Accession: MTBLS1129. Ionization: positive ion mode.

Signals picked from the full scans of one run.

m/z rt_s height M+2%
171.151 213 6.6e4 -
289.230 213 3.4e5 1
696.383 216 4.2e4 -
233.077 217 1.1e5 -
646.576 218 5.9e4 -
646.826 218 4.6e4 -
736.397 218 4.6e4 -
737.231 221 8.2e4 -
737.397 221 1.1e5 -
884.682 221 1.1e5 -
884.877 221 8.8e4 -
884.475 221 8.5e4 -
737.731 221 5.9e4 -
885.084 221 5.5e4 -
761.913 226 1.3e5 -
914.093 226 1.2e5 -
914.291 226 1.1e5 -
761.747 226 1.0e5 -
913.890 226 9.0e4 -
762.246 226 7.4e4 -
914.492 226 6.8e4 -
761.579 226 4.3e4 -
844.250 230 3.9e4 -
214.917 241 1.1e6 -
84.959 241 1.0e6 -
232.927 241 1.0e5 -
279.094 241 5.8e4 -
298.042 241 4.6e4 -
246.244 256 1.8e5 -
187.127 256 4.1e5 3
435.167 257 2.4e5 46
261.110 259 5.9e4 -
261.110 264 1.7e5 -
246.151 264 8.9e4 4
97.992 266 5.2e4 -
214.917 271 1.1e6 -
84.959 271 1.0e6 -
186.922 271 2.2e5 -
344.876 271 2.0e5 -
232.927 271 1.0e5 -
279.093 271 6.0e4 -
298.041 271 4.5e4 -
158.154 279 1.2e5 -
225.195 283 6.5e4 -
309.132 291 6.0e4 -
275.277 293 6.8e4 -
299.183 294 3.8e4 -
230.246 295 3.9e4 -
290.268 297 1.0e5 2
142.977 300 4.1e4 -
214.917 301 1.1e6 -
84.959 301 1.0e6 -
344.876 301 2.0e5 -
232.928 301 9.9e4 -
279.093 301 6.7e4 -
298.041 301 4.6e4 -
125.987 301 2.0e5 -
288.291 305 4.3e4 -
242.285 306 2.3e5 -
491.228 306 1.5e5 51
215.158 306 1.2e5 5
535.205 306 4.4e4 107
387.323 319 5.4e4 3
174.128 319 3.9e4 -
459.250 327 1.1e6 2
475.221 327 2.3e5 8
238.109 327 5.4e4 -
459.465 327 5.1e4 -
288.200 328 4.4e4 5
413.337 328 7.2e4 4
302.305 329 4.4e4 2
468.310 330 7.1e4 3
214.917 331 9.6e5 -
84.959 331 8.6e5 -
344.876 331 1.7e5 -
279.095 331 5.3e4 -
272.200 333 4.6e4 -
288.200 334 6.6e4 5
426.262 336 1.2e5 3
354.284 337 9.0e4 2
359.240 337 7.4e4 3
337.105 337 1.1e5 2
468.310 337 1.1e6 2
253.633 337 1.7e5 -
490.290 337 9.2e4 6
468.527 337 4.8e4 -
104.108 338 1.1e5 -
452.275 339 4.9e4 4
494.325 341 1.1e5 4
282.281 342 2.9e5 -
289.143 344 1.6e5 1
289.139 344 1.6e5 2
452.278 346 1.1e6 2
447.179 346 9.5e4 3
245.618 346 8.0e4 -
490.222 346 7.2e4 -
474.258 346 7.2e4 -
434.267 346 5.6e4 4
311.258 346 4.7e4 3
452.493 346 4.5e4 -
